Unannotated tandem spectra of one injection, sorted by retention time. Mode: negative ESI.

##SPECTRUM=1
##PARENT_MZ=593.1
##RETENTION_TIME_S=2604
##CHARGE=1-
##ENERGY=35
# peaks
[255.0, 25],
[257.1, 7],
[284.1, 100],
[285.1, 41],
[309.2, 5],
[327.1, 11],
[411.2, 5],
[429.2, 62],
[445.3, 4],
[447.2, 15],
[473.2, 9]

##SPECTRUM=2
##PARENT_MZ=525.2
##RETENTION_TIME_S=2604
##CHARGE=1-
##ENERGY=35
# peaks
[199.0, 5],
[201.1, 27],
[303.2, 14],
[345.2, 4],
[363.1, 100],
[435.1, 8],
[465.3, 16],
[506.2, 7],
[507.2, 6]

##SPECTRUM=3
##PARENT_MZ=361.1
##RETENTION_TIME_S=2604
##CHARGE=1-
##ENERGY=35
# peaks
[155.1, 5],
[161.0, 5],
[199.1, 100],
[200.1, 21],
[241.0, 4],
[271.0, 10],
[301.1, 14],
[343.1, 5]

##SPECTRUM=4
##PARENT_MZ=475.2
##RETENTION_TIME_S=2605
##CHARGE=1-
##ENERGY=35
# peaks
[251.3, 17],
[294.5, 10],
[295.2, 100],
[297.3, 10],
[302.9, 9],
[313.2, 17],
[349.1, 14],
[361.3, 9],
[385.3, 21],
[395.3, 6],
[403.2, 13],
[416.9, 9],
[429.1, 13],
[431.2, 30],
[439.1, 15],
[456.1, 14],
[457.2, 39],
[458.2, 9]

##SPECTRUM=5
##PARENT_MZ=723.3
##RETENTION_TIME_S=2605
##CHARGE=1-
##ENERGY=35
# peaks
[269.2, 29],
[295.4, 21],
[341.2, 14],
[361.1, 28],
[381.4, 22],
[461.2, 33],
[472.4, 21],
[489.4, 16],
[543.3, 41],
[545.3, 26],
[561.3, 86],
[577.3, 16],
[633.0, 43],
[646.6, 15],
[677.3, 100],
[678.5, 16],
[679.2, 15],
[705.3, 55]

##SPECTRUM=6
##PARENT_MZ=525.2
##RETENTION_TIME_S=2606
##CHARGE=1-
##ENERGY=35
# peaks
[201.2, 22],
[303.2, 14],
[363.1, 100],
[435.3, 7],
[465.2, 13],
[507.3, 6]

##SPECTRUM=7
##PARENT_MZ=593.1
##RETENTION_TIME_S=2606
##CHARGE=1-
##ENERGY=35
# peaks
[227.1, 5],
[255.1, 22],
[257.1, 7],
[284.0, 100],
[285.1, 43],
[327.2, 9],
[381.3, 4],
[429.2, 62],
[447.1, 13],
[473.3, 6]

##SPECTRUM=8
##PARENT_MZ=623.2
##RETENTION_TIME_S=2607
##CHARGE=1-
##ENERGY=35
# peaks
[255.1, 5],
[271.1, 9],
[287.2, 5],
[299.0, 36],
[300.1, 16],
[313.1, 5],
[314.1, 100],
[315.1, 65],
[339.2, 5],
[357.3, 12],
[459.3, 52],
[477.1, 13],
[503.3, 8],
[591.3, 10]

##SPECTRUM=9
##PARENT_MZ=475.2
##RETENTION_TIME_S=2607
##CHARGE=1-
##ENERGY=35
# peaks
[251.0, 9],
[262.9, 8],
[277.3, 7],
[283.0, 10],
[295.2, 100],
[349.2, 9],
[378.3, 9],
[384.5, 7],
[385.2, 41],
[395.4, 13],
[413.3, 7],
[414.3, 12],
[415.2, 12],
[429.3, 18],
[431.1, 31],
[439.4, 14],
[456.6, 11],
[457.3, 22]

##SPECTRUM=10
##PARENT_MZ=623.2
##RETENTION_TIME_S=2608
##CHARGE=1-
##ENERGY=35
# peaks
[271.0, 10],
[287.2, 5],
[299.0, 38],
[300.0, 14],
[313.4, 12],
[314.1, 100],
[315.1, 66],
[339.2, 6],
[357.2, 14],
[459.2, 57],
[475.3, 6],
[477.2, 9],
[503.2, 10],
[591.2, 12]

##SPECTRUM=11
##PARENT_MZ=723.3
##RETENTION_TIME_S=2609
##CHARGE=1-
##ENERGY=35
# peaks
[295.3, 9],
[319.0, 8],
[341.3, 7],
[353.8, 9],
[389.1, 5],
[459.5, 6],
[506.5, 7],
[539.0, 10],
[543.3, 69],
[559.3, 15],
[561.0, 9],
[601.4, 6],
[625.2, 13],
[677.1, 100],
[679.5, 6],
[686.3, 15],
[687.3, 6],
[705.3, 31]

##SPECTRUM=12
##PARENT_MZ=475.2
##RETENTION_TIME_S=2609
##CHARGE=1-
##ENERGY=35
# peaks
[147.1, 5],
[295.2, 100],
[313.4, 9],
[321.1, 5],
[343.3, 8],
[349.0, 6],
[379.3, 5],
[385.3, 13],
[388.6, 5],
[403.3, 5],
[415.4, 12],
[428.5, 5],
[429.2, 5],
[431.4, 6],
[445.2, 7],
[455.2, 5],
[457.1, 25],
[458.2, 8]

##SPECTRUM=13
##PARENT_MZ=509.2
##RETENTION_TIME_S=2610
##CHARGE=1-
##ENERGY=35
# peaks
[185.2, 14],
[257.1, 7],
[303.3, 9],
[328.3, 7],
[329.2, 16],
[330.1, 8],
[347.3, 57],
[371.2, 5],
[413.2, 10],
[419.2, 9],
[445.3, 5],
[449.3, 12],
[463.2, 25],
[464.7, 5],
[465.4, 20],
[489.3, 8],
[491.2, 100],
[492.1, 6]

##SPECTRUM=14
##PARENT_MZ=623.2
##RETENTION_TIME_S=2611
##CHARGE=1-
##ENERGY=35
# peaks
[271.1, 10],
[287.2, 5],
[299.1, 39],
[300.1, 11],
[314.0, 100],
[315.1, 68],
[339.2, 6],
[357.1, 10],
[459.2, 47],
[475.3, 5],
[477.2, 10],
[503.3, 9],
[591.2, 13],
[592.2, 4]

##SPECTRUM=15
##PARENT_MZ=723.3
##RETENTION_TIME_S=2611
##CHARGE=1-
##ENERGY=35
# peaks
[275.6, 8],
[385.4, 13],
[405.3, 16],
[449.1, 10],
[451.3, 10],
[517.9, 10],
[543.2, 35],
[560.4, 18],
[561.2, 16],
[603.4, 8],
[609.1, 8],
[633.4, 14],
[642.8, 9],
[647.4, 9],
[663.1, 9],
[677.1, 100],
[679.2, 14],
[705.4, 31]

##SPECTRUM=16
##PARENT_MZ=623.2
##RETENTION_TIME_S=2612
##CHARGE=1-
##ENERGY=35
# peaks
[255.1, 5],
[271.0, 11],
[272.1, 4],
[287.1, 6],
[299.1, 30],
[300.1, 17],
[313.4, 8],
[314.1, 100],
[315.1, 79],
[316.2, 10],
[339.2, 6],
[357.1, 10],
[459.2, 51],
[460.2, 12],
[477.2, 9],
[503.2, 8],
[591.2, 11],
[592.3, 5]

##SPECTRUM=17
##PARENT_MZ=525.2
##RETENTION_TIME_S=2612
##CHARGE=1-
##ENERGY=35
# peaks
[201.1, 30],
[202.2, 15],
[303.2, 16],
[304.1, 8],
[345.2, 5],
[363.1, 99],
[364.2, 100],
[435.3, 7],
[436.1, 8],
[465.3, 9],
[466.3, 10],
[508.2, 5]

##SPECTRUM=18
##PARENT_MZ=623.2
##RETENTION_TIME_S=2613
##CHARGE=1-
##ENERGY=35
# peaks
[271.1, 9],
[272.1, 5],
[287.2, 5],
[299.1, 35],
[300.1, 17],
[313.0, 7],
[314.1, 100],
[315.1, 84],
[316.2, 10],
[339.1, 6],
[357.2, 8],
[459.2, 51],
[460.3, 11],
[477.2, 9],
[503.2, 9],
[591.2, 11],
[592.3, 8]

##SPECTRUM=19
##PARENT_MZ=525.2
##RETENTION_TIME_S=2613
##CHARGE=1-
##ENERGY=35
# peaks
[201.1, 27],
[202.2, 14],
[303.1, 12],
[304.1, 13],
[363.1, 59],
[364.2, 100],
[436.2, 8],
[466.3, 14],
[508.0, 7]

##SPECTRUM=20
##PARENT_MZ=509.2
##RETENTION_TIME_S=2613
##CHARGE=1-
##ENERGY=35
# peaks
[161.1, 13],
[303.2, 12],
[329.3, 41],
[346.4, 20],
[347.1, 100],
[348.2, 8],
[368.7, 13],
[373.1, 11],
[407.4, 9],
[409.2, 10],
[447.6, 12],
[449.1, 10],
[463.2, 48],
[465.5, 8],
[468.8, 8],
[478.5, 11],
[485.7, 8],
[491.2, 100]

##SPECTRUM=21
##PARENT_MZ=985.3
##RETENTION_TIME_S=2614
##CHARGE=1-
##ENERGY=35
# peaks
[641.4, 54],
[720.3, 28],
[731.3, 28],
[759.2, 74],
[790.6, 79],
[823.0, 64],
[867.1, 29],
[891.8, 58],
[894.7, 64],
[895.5, 38],
[917.4, 73],
[922.1, 39],
[925.3, 37],
[938.3, 36],
[940.0, 100],
[943.9, 28],
[965.9, 48],
[967.3, 34]

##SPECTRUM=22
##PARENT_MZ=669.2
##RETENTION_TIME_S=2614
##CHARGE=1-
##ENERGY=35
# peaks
[221.1, 24],
[267.2, 14],
[309.3, 11],
[345.3, 41],
[387.5, 23],
[417.3, 17],
[489.2, 14],
[503.4, 19],
[506.7, 33],
[507.4, 100],
[537.3, 26],
[543.2, 13],
[549.3, 44],
[573.4, 16],
[579.1, 60],
[583.7, 12],
[627.2, 11],
[651.5, 69]

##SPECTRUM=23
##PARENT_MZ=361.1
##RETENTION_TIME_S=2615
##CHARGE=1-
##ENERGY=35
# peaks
[155.1, 7],
[160.9, 6],
[199.0, 100],
[241.1, 5],
[271.1, 26],
[301.1, 10]

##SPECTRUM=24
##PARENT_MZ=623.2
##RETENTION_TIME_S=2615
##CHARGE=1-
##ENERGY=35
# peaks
[271.2, 10],
[272.1, 4],
[287.1, 5],
[299.0, 37],
[300.1, 21],
[313.2, 7],
[314.1, 100],
[315.1, 87],
[316.1, 11],
[339.1, 8],
[357.2, 12],
[459.2, 55],
[460.2, 11],
[475.2, 4],
[477.2, 10],
[503.2, 9],
[591.3, 11],
[592.3, 4]

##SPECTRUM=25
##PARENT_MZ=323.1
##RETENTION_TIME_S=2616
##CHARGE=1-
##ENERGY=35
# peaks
[101.0, 22],
[112.9, 28],
[118.9, 4],
[125.1, 4],
[130.9, 4],
[143.0, 28],
[161.0, 100],
[179.0, 17],
[197.1, 5],
[203.1, 12],
[221.1, 16],
[233.1, 82],
[235.2, 7],
[263.0, 8],
[275.0, 7],
[277.1, 16],
[279.1, 6],
[305.1, 43]

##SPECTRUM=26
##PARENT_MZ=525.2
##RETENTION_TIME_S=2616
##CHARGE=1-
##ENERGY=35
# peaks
[201.1, 30],
[202.2, 20],
[273.3, 4],
[303.0, 19],
[304.2, 17],
[363.2, 66],
[364.2, 100],
[406.3, 4],
[436.2, 6],
[466.4, 13],
[508.3, 6]

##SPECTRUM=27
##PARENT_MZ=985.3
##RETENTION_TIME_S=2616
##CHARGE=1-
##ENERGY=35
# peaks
[587.4, 20],
[623.3, 36],
[636.3, 37],
[716.6, 67],
[751.6, 22],
[755.4, 29],
[760.4, 61],
[793.9, 61],
[805.2, 33],
[814.2, 52],
[814.9, 100],
[823.3, 32],
[895.0, 42],
[941.5, 77],
[945.5, 22],
[953.9, 48],
[966.2, 75],
[967.2, 33]

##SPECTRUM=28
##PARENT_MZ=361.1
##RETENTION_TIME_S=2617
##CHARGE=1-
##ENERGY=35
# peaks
[155.1, 8],
[161.0, 6],
[199.1, 100],
[241.1, 4],
[271.0, 32],
[301.1, 12]

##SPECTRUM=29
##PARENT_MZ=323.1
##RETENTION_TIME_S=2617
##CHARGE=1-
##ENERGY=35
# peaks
[101.0, 24],
[113.0, 30],
[119.0, 5],
[125.1, 8],
[130.9, 6],
[143.0, 18],
[161.0, 100],
[179.0, 18],
[203.1, 12],
[221.1, 17],
[233.1, 83],
[235.2, 8],
[263.0, 5],
[275.1, 10],
[277.2, 19],
[279.1, 6],
[293.2, 5],
[305.1, 45]

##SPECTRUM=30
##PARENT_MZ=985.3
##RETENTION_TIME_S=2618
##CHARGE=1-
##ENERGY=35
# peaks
[481.2, 28],
[659.3, 27],
[696.4, 26],
[716.2, 71],
[763.5, 27],
[803.6, 54],
[831.4, 27],
[833.2, 43],
[849.2, 28],
[858.5, 100],
[866.6, 36],
[868.1, 48],
[879.5, 58],
[894.6, 82],
[895.4, 30],
[920.8, 62],
[966.7, 23],
[967.5, 24]

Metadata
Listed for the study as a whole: food metagenome, blank sample
Acquired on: LTQ-FT (Thermo Fisher Scientific)
This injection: food: Honey; organism: food metagenome
Dataset: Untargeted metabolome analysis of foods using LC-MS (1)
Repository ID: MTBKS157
